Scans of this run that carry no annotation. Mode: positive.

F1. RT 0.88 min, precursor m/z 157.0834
79.0535 <30.6> 97.0332 <54.9> 97.9917 <23.4> 110.0639 <20.7> 113.0210 <22.5> 139.0809 <30.6> 141.0498 <30.6> 141.0641 <27.0>
141.0990 <35.1> 157.0812 <100.0>

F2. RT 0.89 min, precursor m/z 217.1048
99.0453 <6.4> 102.0425 <6.2> 113.1036 <6.6> 118.0900 <6.2> 121.0713 <6.4> 153.0903 <7.4> 159.0636 <6.6> 163.0712 <6.4>
170.0443 <6.2> 217.1042 <100.0>

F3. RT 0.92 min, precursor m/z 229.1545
86.0950 <18.1> 105.0313 <20.3> 116.0704 <20.3> 127.0375 <21.7> 144.1043 <18.1> 147.9523 <27.5> 165.0309 <17.4> 170.0392 <19.6>
211.0926 <23.9> 229.1529 <100.0>

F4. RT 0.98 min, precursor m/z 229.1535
86.0976 <17.6> 93.0639 <16.1> 109.0468 <15.1> 116.0714 <18.1> 121.1020 <14.1> 125.0967 <14.1> 160.0850 <18.1> 183.0989 <18.6>
211.0608 <15.6> 229.1550 <100.0>

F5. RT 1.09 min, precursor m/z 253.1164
98.9857 <60.9> 121.0427 <82.6> 121.0843 <67.4> 148.1145 <60.9> 156.0413 <63.0> 166.0865 <100.0> 207.1068 <60.9> 208.0767 <65.2>
234.9484 <71.7> 235.1122 <97.8>

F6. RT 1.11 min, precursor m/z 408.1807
167.1045 <32.4> 170.0573 <27.9> 183.1123 <27.9> 188.0715 <100.0> 205.0979 <91.9> 209.0749 <30.6> 225.1018 <30.6> 226.0679 <50.4>
264.1709 <36.0> 388.1712 <35.1>

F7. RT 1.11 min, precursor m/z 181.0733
86.0969 <30.7> 95.0570 <36.4> 95.0823 <33.0> 131.9746 <28.4> 138.0727 <30.7> 141.9558 <34.1> 143.9920 <34.1> 153.0903 <43.2>
176.0168 <42.0> 181.0749 <100.0>

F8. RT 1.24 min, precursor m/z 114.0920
97.0661 <14.6> 114.0889 <100.0>

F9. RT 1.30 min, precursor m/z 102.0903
101.0530 <26.6> 102.0902 <100.0>

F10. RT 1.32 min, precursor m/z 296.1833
86.1024 <12.9> 98.9858 <10.4> 139.0513 <11.1> 161.0665 <12.2> 166.0814 <12.2> 183.0989 <100.0> 184.1015 <17.6> 203.0885 <13.3>
217.0685 <14.3> 277.1266 <18.3>

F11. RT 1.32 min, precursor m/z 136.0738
117.0880 <15.6> 136.0750 <100.0>

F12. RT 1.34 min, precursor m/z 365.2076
107.0738 <11.0> 118.0640 <11.4> 160.0949 <12.1> 177.9162 <11.4> 188.0699 <92.1> 189.0740 <16.6> 205.0973 <100.0> 206.1009 <15.2>
230.1371 <13.1> 332.1355 <11.4>

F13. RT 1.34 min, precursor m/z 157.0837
93.0753 <8.8> 102.9679 <13.5> 120.9770 <15.8> 130.0698 <17.0> 132.0830 <8.2> 139.0742 <19.3> 154.9586 <15.8> 157.0862 <100.0>

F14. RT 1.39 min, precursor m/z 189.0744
100.0707 <50.7> 118.0655 <78.3> 124.9943 <55.1> 137.0591 <46.4> 142.0653 <44.9> 143.1045 <43.5> 146.0377 <52.2> 146.0584 <100.0>
171.1187 <44.9> 189.0752 <49.3>

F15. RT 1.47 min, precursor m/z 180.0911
84.9605 <73.7> 122.0945 <94.7> 123.0425 <55.3> 128.9706 <71.1> 138.0422 <84.2> 142.0547 <78.9> 143.1091 <78.9> 152.0349 <94.7>
163.0635 <71.1> 171.0924 <100.0>

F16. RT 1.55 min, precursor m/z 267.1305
105.0356 <16.4> 109.0671 <22.6> 172.1181 <18.6> 175.1279 <17.5> 185.0472 <17.5> 204.0893 <22.0> 207.0445 <20.9> 248.1381 <16.4>
249.1461 <15.3> 267.1334 <100.0>

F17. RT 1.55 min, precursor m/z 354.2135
83.1024 <26.3> 95.0592 <27.2> 156.0804 <36.8> 156.1339 <29.8> 168.0845 <34.2> 170.0655 <27.2> 221.1192 <36.0> 248.1287 <27.2>
327.0927 <25.4> 354.2148 <100.0>

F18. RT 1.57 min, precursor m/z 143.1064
85.0668 <21.1> 88.9510 <21.1> 95.1189 <24.8> 97.1025 <22.6> 98.1039 <21.1> 107.0840 <18.8> 125.0871 <23.3> 143.1094 <100.0>

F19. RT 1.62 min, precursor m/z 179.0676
124.0501 <100.0> 130.9456 <46.6> 136.1140 <50.0> 139.0760 <46.6> 143.1075 <87.9> 160.0722 <50.0> 162.0815 <72.4> 163.0769 <46.6>
164.9822 <51.7> 179.0687 <100.0>

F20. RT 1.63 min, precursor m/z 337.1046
179.0597 <20.4> 179.1428 <21.8> 181.0786 <34.5> 182.0841 <44.4> 188.0741 <23.2> 195.0528 <19.0> 201.0954 <26.8> 225.1119 <21.1>
335.2396 <19.7> 337.1002 <100.0>

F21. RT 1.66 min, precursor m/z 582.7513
110.0704 <65.9> 267.1154 <26.0> 267.1414 <26.0> 267.1805 <26.8> 286.1347 <28.5> 291.0843 <33.3> 347.1204 <27.6> 368.9969 <26.0>
383.6534 <29.3> 582.7519 <100.0>

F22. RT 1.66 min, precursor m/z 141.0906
85.9641 <18.3> 97.0647 <79.4> 98.0550 <27.5> 113.0980 <49.6> 123.0835 <21.4> 141.0931 <100.0>

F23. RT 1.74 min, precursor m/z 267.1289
93.0408 <12.2> 115.0733 <15.8> 116.0688 <13.1> 178.0464 <14.0> 183.0988 <11.7> 185.1173 <12.6> 207.0956 <14.0> 246.0433 <12.2>
251.1077 <15.3> 267.1312 <100.0>

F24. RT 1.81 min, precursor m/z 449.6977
105.0373 <27.0> 123.0456 <26.2> 151.0444 <27.0> 211.1115 <26.2> 227.1743 <46.8> 249.1557 <100.0> 288.1213 <27.0> 298.1349 <26.2>
303.0853 <37.3> 380.2816 <34.9>

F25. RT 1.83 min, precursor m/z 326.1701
110.0697 <29.1> 156.0754 <23.5> 166.0992 <31.8> 167.0864 <21.8> 176.0773 <20.7> 279.1065 <21.8> 281.1463 <22.4> 283.2007 <21.2>
308.1646 <35.2> 326.1719 <100.0>

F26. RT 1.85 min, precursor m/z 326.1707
100.0746 <12.4> 116.0689 <12.4> 124.0831 <13.2> 240.1441 <13.9> 252.0998 <14.7> 253.1633 <12.8> 264.1788 <17.7> 282.1730 <13.2>
284.1267 <13.9> 326.1719 <100.0>

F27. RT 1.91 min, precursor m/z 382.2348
99.0413 <23.7> 113.0231 <31.3> 139.1253 <26.0> 141.0865 <23.7> 205.0999 <23.7> 223.0943 <41.2> 336.2336 <29.0> 362.1611 <24.4>
364.1687 <28.2> 382.2345 <100.0>

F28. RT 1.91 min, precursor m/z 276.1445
101.0711 <34.2> 111.0798 <41.2> 116.0358 <100.0> 118.0618 <33.3> 162.0375 <67.5> 202.0881 <58.8> 215.1389 <81.6> 257.1482 <90.3>
258.0739 <42.1> 276.1419 <68.4>

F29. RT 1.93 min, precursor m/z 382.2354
113.0635 <25.1> 143.1235 <23.4> 181.0807 <26.3> 183.1005 <27.5> 223.0903 <22.2> 225.0992 <32.9> 319.2180 <22.8> 336.2276 <35.3>
365.2251 <25.8> 382.2322 <100.0>

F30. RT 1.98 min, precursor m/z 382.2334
183.0998 <24.7> 193.0810 <18.4> 219.0395 <20.5> 221.0832 <27.4> 223.0950 <31.6> 336.2336 <20.5> 364.2316 <29.0> 365.2362 <20.0>
373.1017 <20.5> 382.2341 <100.0>

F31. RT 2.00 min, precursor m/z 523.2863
110.0723 <24.0> 148.0637 <16.2> 199.0890 <17.0> 226.1508 <44.5> 227.1576 <28.8> 265.1181 <18.3> 325.1626 <17.9> 342.6779 <21.4>
521.2999 <16.6> 523.2912 <100.0>

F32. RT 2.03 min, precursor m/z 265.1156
115.0904 <21.6> 159.0936 <22.3> 180.1074 <23.7> 183.1057 <19.4> 205.0087 <20.9> 208.0337 <27.3> 237.1228 <23.0> 247.1046 <21.6>
249.1423 <20.9> 265.1140 <100.0>

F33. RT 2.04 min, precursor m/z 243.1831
96.0927 <18.2> 99.0452 <18.7> 102.0929 <80.8> 109.0592 <19.7> 123.0470 <22.2> 123.1167 <100.0> 141.0818 <19.2> 183.1035 <27.8>
207.1338 <21.7> 243.1820 <62.6>

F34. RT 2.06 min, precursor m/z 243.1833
86.0985 <100.0> 102.0927 <47.8> 119.0810 <50.7> 123.1132 <49.3> 139.0760 <47.8> 143.0709 <65.2> 199.1786 <53.6> 206.0764 <55.1>
225.1464 <59.4> 243.1817 <49.3>

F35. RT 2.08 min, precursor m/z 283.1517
119.0854 <11.9> 120.0828 <11.9> 178.1606 <10.2> 239.1326 <10.2> 247.1189 <11.9> 251.0602 <13.9> 253.1186 <11.9> 261.0886 <10.9>
265.1393 <12.9> 283.1534 <100.0>

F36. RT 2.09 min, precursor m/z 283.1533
97.0650 <23.0> 99.0476 <20.3> 115.1014 <24.3> 123.0827 <20.3> 137.0571 <21.6> 151.1014 <20.3> 177.1122 <43.9> 240.1415 <20.9>
242.0773 <38.5> 283.1505 <100.0>

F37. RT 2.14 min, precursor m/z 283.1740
85.0872 <22.8> 90.0607 <22.1> 103.0608 <28.3> 127.0823 <22.1> 133.0853 <36.5> 139.0760 <23.4> 146.0664 <24.1> 266.3178 <25.5>
277.0511 <26.2> 283.1712 <100.0>

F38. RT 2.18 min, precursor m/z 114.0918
97.0622 <22.5> 114.0911 <100.0>

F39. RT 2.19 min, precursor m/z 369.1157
137.0613 <41.0> 153.0434 <26.1> 175.1169 <26.1> 188.0660 <27.6> 191.0904 <26.9> 239.2774 <25.4> 257.1585 <25.4> 273.0910 <25.4>
314.6851 <25.4> 369.1188 <100.0>

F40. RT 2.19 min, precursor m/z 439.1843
110.0656 <32.4> 187.0610 <31.0> 199.1460 <44.4> 241.1429 <44.4> 251.1241 <39.4> 296.1248 <44.4> 324.1145 <100.0> 408.1052 <29.6>
417.1545 <27.5> 439.1830 <81.0>

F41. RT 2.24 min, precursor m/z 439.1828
110.0721 <27.4> 173.1281 <32.5> 201.1203 <35.7> 241.1028 <36.9> 251.1221 <47.8> 255.1187 <32.5> 296.1267 <63.0> 324.1197 <30.6>
414.1784 <28.0> 439.1873 <100.0>

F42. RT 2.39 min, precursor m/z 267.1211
102.0888 <15.0> 123.0780 <17.9> 173.1567 <17.4> 205.9824 <14.5> 211.0724 <15.9> 233.0803 <16.4> 249.1080 <17.9> 249.1457 <19.3>
258.1562 <15.5> 267.1223 <100.0>

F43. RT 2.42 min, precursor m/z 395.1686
129.0998 <6.3> 166.0125 <6.3> 183.0692 <6.1> 209.0793 <100.0> 209.1061 <10.8> 210.0768 <16.2> 223.1107 <5.9> 245.1480 <6.8>
317.2310 <5.9> 347.1871 <6.5>

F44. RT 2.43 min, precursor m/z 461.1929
147.0809 <19.8> 159.0925 <32.3> 185.0932 <18.8> 201.1185 <16.3> 202.0867 <64.8> 243.1389 <17.9> 260.1618 <29.4> 275.1031 <100.0>
276.1062 <19.8> 279.1220 <28.8>

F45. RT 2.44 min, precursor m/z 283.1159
107.0844 <6.1> 109.0677 <5.6> 122.0639 <7.8> 193.0946 <7.6> 211.0929 <6.3> 234.1062 <6.1> 265.1412 <19.7> 266.1469 <6.0>
281.1372 <5.8> 283.1158 <100.0>

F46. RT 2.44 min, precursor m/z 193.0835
97.0636 <12.5> 99.0752 <14.8> 120.0809 <13.6> 123.0759 <14.2> 141.0703 <13.1> 161.0643 <13.6> 174.9671 <17.6> 176.9881 <15.3>
179.0260 <16.5> 193.0847 <100.0>

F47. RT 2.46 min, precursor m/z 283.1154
97.0675 <12.3> 105.0742 <9.5> 197.0105 <11.2> 202.0740 <12.6> 205.0973 <12.6> 209.1154 <12.9> 264.0869 <10.6> 265.1411 <15.6>
281.1376 <13.1> 283.1173 <100.0>

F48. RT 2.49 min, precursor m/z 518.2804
203.1375 <100.0> 265.1431 <39.7> 291.1383 <30.5> 316.1426 <46.1> 322.1194 <27.7> 341.2006 <29.8> 356.2585 <31.2> 458.2404 <41.1>
462.1329 <27.7> 518.2727 <31.2>

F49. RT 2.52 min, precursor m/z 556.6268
137.0894 <33.9> 215.1454 <39.5> 251.1395 <32.3> 282.1396 <34.7> 283.1527 <69.3> 299.1495 <35.5> 381.3355 <32.3> 419.1667 <31.4>
554.5453 <37.9> 556.6243 <100.0>

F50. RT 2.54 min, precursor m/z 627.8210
229.1180 <16.9> 253.0931 <29.2> 285.1279 <17.2> 334.1511 <14.0> 337.1965 <12.9> 381.1876 <13.8> 404.2205 <13.2> 480.2154 <16.6>
579.2794 <13.2> 627.8232 <100.0>

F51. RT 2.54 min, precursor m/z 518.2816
181.0517 <70.3> 187.1043 <31.7> 207.1301 <31.0> 228.1718 <34.5> 309.6958 <29.7> 458.2436 <30.3> 475.2546 <30.3> 512.6108 <46.2>
515.2502 <31.0> 518.2805 <100.0>

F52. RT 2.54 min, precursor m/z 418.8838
106.0497 <50.8> 137.0614 <35.0> 159.0673 <42.5> 176.0918 <40.8> 216.1222 <97.5> 221.0773 <45.0> 253.0924 <39.2> 344.6827 <35.8>
412.3529 <39.2> 417.2292 <100.0>

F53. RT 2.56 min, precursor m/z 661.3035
102.0565 <34.4> 187.0706 <50.0> 196.0795 <36.1> 201.0672 <35.3> 204.1246 <38.5> 286.1372 <40.2> 298.1436 <36.9> 376.1691 <54.9>
585.9644 <54.1> 661.3097 <100.0>

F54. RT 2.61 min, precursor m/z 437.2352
86.0976 <11.3> 181.0470 <14.5> 187.1142 <10.1> 237.1094 <10.7> 269.1074 <10.7> 286.1443 <10.1> 338.6569 <11.6> 408.2223 <11.6>
418.9709 <13.9> 437.2350 <100.0>

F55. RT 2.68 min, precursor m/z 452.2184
156.0762 <45.0> 176.1065 <23.3> 211.1011 <25.6> 225.1096 <32.2> 265.1070 <21.7> 267.1541 <35.0> 335.7200 <22.8> 406.2165 <27.8>
407.2191 <27.8> 452.2162 <100.0>

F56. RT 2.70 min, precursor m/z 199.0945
117.0795 <19.8> 119.0377 <23.6> 121.0713 <17.2> 127.0802 <17.8> 137.0964 <18.5> 141.0914 <18.5> 165.0898 <17.2> 166.0970 <19.8>
172.0760 <19.1> 199.0936 <100.0>

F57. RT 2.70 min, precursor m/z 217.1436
97.1067 <24.5> 111.0448 <30.1> 167.0248 <23.1> 173.0786 <100.0> 175.0775 <21.7> 181.1209 <33.6> 183.0986 <23.1> 201.1166 <25.9>
213.0444 <24.5> 217.1433 <63.7>

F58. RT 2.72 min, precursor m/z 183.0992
109.0655 <14.7> 111.0418 <15.5> 111.0817 <14.3> 117.0363 <16.3> 125.0634 <13.5> 125.0979 <15.1> 137.0940 <13.5> 164.0628 <11.1>
177.9774 <12.3> 183.0986 <100.0>

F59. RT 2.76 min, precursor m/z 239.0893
127.0756 <17.1> 178.0623 <15.7> 178.0933 <25.7> 181.1582 <15.2> 192.1048 <19.5> 194.1000 <23.3> 200.0716 <16.2> 220.1065 <23.8>
221.1186 <15.2> 239.0903 <100.0>

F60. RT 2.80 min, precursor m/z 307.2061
84.0817 <32.0> 120.0828 <30.9> 121.0800 <30.9> 139.0541 <40.2> 163.0770 <36.1> 202.1034 <51.6> 213.0908 <32.0> 215.0576 <34.0>
239.1235 <35.1> 291.1320 <100.0>

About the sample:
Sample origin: Homo sapiens
MS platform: maXis
Time: Week 8
Method: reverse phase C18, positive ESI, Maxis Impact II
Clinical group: healthy
Material: skin swab, chest
Dataset: Lululemon clothes study
Tags: clothes, beauty
